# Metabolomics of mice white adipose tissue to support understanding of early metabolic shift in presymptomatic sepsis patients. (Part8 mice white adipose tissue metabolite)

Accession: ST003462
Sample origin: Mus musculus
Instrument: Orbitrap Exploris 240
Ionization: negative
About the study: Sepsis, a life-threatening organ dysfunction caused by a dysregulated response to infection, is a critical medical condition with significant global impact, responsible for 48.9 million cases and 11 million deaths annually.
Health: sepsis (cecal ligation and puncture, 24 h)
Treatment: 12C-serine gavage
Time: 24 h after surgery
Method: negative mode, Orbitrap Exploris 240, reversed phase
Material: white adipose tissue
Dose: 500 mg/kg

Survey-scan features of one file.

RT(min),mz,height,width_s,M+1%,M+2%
13.26,259.872,3.3e4,6,-,-
13.26,208.977,3.2e4,15,-,-
13.26,147.935,3.2e4,12,-,-
13.27,212.921,6.3e4,31,-,-
13.27,241.914,5.3e4,16,-,-
13.27,462.878,5.1e4,3,-,-
13.27,165.894,3.9e4,16,-,-
13.27,594.838,3.6e4,9,-,-
13.27,114.949,3.0e4,5,-,-
13.27,237.959,3.0e4,4,-,-
13.27,86.947,3.0e4,4,-,-
13.27,591.762,2.9e4,8,-,-
13.27,482.810,2.7e4,3,-,-
13.29,276.896,3.9e4,40,-,-
13.29,123.911,3.3e4,24,-,-
13.29,321.872,3.3e4,12,-,-
13.29,557.814,3.3e4,7,-,-
13.29,168.836,2.8e4,5,-,-
13.30,102.934,7.4e4,4,-,-
13.30,407.879,4.4e4,38,-,-
13.30,426.829,3.8e4,44,-,-
13.30,530.792,3.8e4,9,-,-
13.30,624.707,3.7e4,22,-,-
13.30,451.808,3.6e4,3,-,-
13.30,251.915,3.4e4,22,-,-
13.30,222.841,3.2e4,7,-,-
13.31,223.901,1.3e5,33,-,-
13.31,468.816,3.9e4,75,-,-
13.31,330.827,3.2e4,10,-,-
13.31,651.733,3.0e4,9,-,-
13.32,678.797,3.3e4,8,-,-
13.32,679.705,3.2e4,17,-,-
13.33,778.711,4.7e4,16,-,-
13.33,305.870,3.7e4,50,-,-
13.33,617.768,3.7e4,22,-,-
13.33,466.796,3.3e4,6,-,-
13.33,621.765,2.7e4,7,-,-
13.34,155.897,3.9e4,49,-,-
13.34,228.897,3.6e4,28,-,-
13.34,333.865,3.5e4,3,-,-
